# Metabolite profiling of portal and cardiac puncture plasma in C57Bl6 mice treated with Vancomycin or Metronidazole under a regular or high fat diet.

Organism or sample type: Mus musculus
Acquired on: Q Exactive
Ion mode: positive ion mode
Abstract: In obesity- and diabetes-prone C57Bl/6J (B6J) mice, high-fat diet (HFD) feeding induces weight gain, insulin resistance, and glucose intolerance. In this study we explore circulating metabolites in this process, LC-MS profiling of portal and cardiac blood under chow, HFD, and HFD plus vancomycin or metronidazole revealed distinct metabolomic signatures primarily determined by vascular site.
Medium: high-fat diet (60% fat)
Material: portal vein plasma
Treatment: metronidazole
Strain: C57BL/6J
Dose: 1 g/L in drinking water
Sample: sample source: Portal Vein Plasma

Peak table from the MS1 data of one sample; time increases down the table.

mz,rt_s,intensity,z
328.083,495,2.1e5,-
519.317,495,2.0e5,-
360.135,496,1.6e6,1
172.058,496,3.2e5,2
154.026,496,4.3e5,-
382.116,496,2.8e5,1
102.127,497,2.8e6,-
518.816,497,3.8e5,-
220.018,497,7.1e5,1
398.090,497,3.4e5,-
249.106,498,1.8e5,-
148.113,499,1.8e5,-
245.178,499,3.5e5,-
243.181,500,1.0e6,-
207.205,500,8.0e5,1
90.976,500,2.4e5,-
199.156,501,2.9e5,-
365.114,502,2.2e6,1
160.132,502,1.9e6,-
132.076,502,2.8e6,-
170.032,503,1.1e6,-
173.077,503,2.0e5,-
541.330,503,2.2e5,-
540.327,504,1.1e6,2
385.289,504,5.2e5,1
357.294,504,4.5e5,1
136.047,504,2.0e6,-
276.142,504,4.0e5,-
133.073,505,1.9e6,-
111.020,505,2.5e5,-
375.713,505,1.1e6,2
152.021,506,2.9e5,-
275.026,506,1.8e5,-
140.995,506,7.3e5,-
143.958,506,6.8e5,-
145.954,506,4.2e5,-
155.055,506,2.7e5,-
612.796,506,2.2e5,-
750.417,506,2.0e5,-
128.070,506,1.9e5,-
235.091,506,1.8e5,-
90.054,506,2.7e6,1
525.282,506,3.1e5,1
438.176,506,2.8e5,-
141.982,506,2.8e5,-
188.977,506,2.5e5,-
163.122,506,2.4e5,-
126.054,506,2.1e5,-
235.996,506,1.9e5,-
547.264,507,1.1e6,1
678.330,507,6.5e5,1
139.987,507,5.7e5,-
205.081,507,4.8e5,-
264.141,507,4.4e5,-
307.108,507,3.7e5,-
161.969,507,2.7e5,-
87.078,507,2.0e5,-
202.074,507,1.9e5,2
114.066,507,7.3e5,-
176.040,507,6.5e5,-
234.000,507,3.5e5,-
301.100,507,3.2e5,-
151.096,507,4.3e5,-
118.064,507,2.5e5,-
496.337,507,2.3e5,-
518.315,507,1.9e5,-
131.533,508,3.0e5,-
180.571,508,2.8e5,-
142.990,508,2.4e5,-
432.169,508,2.4e5,-
286.123,508,1.8e5,-
347.147,508,2.5e5,-
111.020,508,3.4e5,-
172.058,509,2.3e5,-
186.980,509,1.6e6,-
360.135,509,1.7e6,1
190.117,509,2.5e5,-
257.201,510,9.1e5,2
139.122,510,4.5e5,-
491.204,510,3.0e5,1
116.070,510,1.3e6,-
189.122,510,8.3e5,1
226.011,510,5.9e5,1
177.099,510,2.4e5,-
329.152,511,5.0e5,1
113.070,511,2.7e5,-
562.339,511,1.3e6,2
214.058,511,1.2e6,1
292.203,511,7.6e5,2
220.065,511,3.1e5,-
428.331,511,1.9e5,1
146.080,512,5.3e5,1
245.074,512,3.2e5,-
301.209,512,1.7e5,2
175.107,512,4.3e5,-
387.305,512,2.1e5,-
563.342,513,2.6e5,-
116.070,513,1.0e6,-
181.987,513,1.8e5,-
90.054,514,5.4e5,-
125.986,514,3.4e5,1
409.112,514,1.8e5,-
343.085,515,1.4e6,1
288.103,515,3.7e5,1
154.066,515,3.3e5,2
194.095,515,2.1e5,2
327.111,515,1.2e6,1
144.555,515,2.6e5,-
123.080,515,2.4e5,-
609.251,515,1.7e5,1
173.091,516,1.8e5,1
198.086,516,5.2e5,-
272.206,517,1.8e5,1
75.099,517,5.6e5,-
104.070,517,4.8e5,-
221.168,517,1.4e6,2
216.062,517,9.8e5,1
355.009,517,3.4e5,1
132.101,517,3.2e5,-
262.127,518,2.6e5,-
255.089,518,3.0e5,-
584.352,519,1.5e6,2
245.159,519,2.3e5,1
277.071,519,1.9e5,-
110.008,519,3.3e5,-
253.182,519,3.0e5,2
256.211,520,7.5e5,1
284.206,520,4.3e5,-
110.008,521,8.7e5,-
128.018,521,1.1e6,-
261.143,521,2.9e5,1
100.111,521,2.4e5,-
205.119,521,3.7e5,-
276.117,522,1.4e6,1
110.008,522,1.2e6,1
128.019,522,1.5e6,1
110.008,522,1.3e6,1
192.061,522,6.4e5,1
169.045,523,9.0e5,-
245.214,523,3.9e5,-
265.014,523,2.0e5,-
308.071,523,1.8e5,-
152.035,523,9.8e5,-
145.049,523,4.3e5,-
85.027,523,6.0e5,1
94.045,523,5.2e5,-
112.006,523,2.5e5,-
226.103,524,5.4e5,-
407.236,524,2.5e5,-
205.120,524,8.9e5,-
330.146,524,2.9e5,-
239.147,524,2.5e5,-
146.979,524,2.1e5,-
144.981,525,3.6e5,-
129.019,525,2.1e5,-
126.054,525,1.9e5,-
149.026,525,1.7e5,-
75.099,525,6.1e5,-
129.065,525,4.2e5,-
249.151,525,1.9e5,-
272.206,526,4.1e5,1
148.132,526,1.8e5,-
248.147,526,1.3e6,-
132.076,526,8.2e5,1
353.008,526,2.1e5,-
370.997,526,2.9e5,-
262.163,527,1.7e6,1
188.034,527,7.3e5,-
352.013,527,1.9e5,-
606.365,527,1.6e6,2
104.106,527,7.4e5,1
204.008,527,1.7e5,-
116.070,528,6.2e5,-
159.076,528,5.0e5,1
167.012,528,8.8e5,-
132.138,529,2.1e5,-
125.986,530,2.0e6,-
221.168,531,2.6e5,-
139.122,531,4.5e5,-
584.352,532,4.3e5,1
173.091,532,1.7e5,-
195.122,532,7.2e5,-
100.111,532,2.7e5,-
81.017,533,2.7e5,-
185.097,533,2.9e5,-
118.064,533,2.5e5,-
90.054,533,4.4e5,-
584.854,533,3.2e5,-
103.038,533,2.0e5,-
171.185,533,8.8e5,-
184.093,534,2.8e6,-
239.062,534,2.3e5,-
115.122,534,2.2e5,-
163.109,534,2.5e6,1
628.377,534,1.5e6,1
323.215,534,1.4e6,1
345.197,534,4.0e5,-
145.169,534,3.5e5,-
189.086,534,2.8e5,-
141.065,534,1.1e6,-
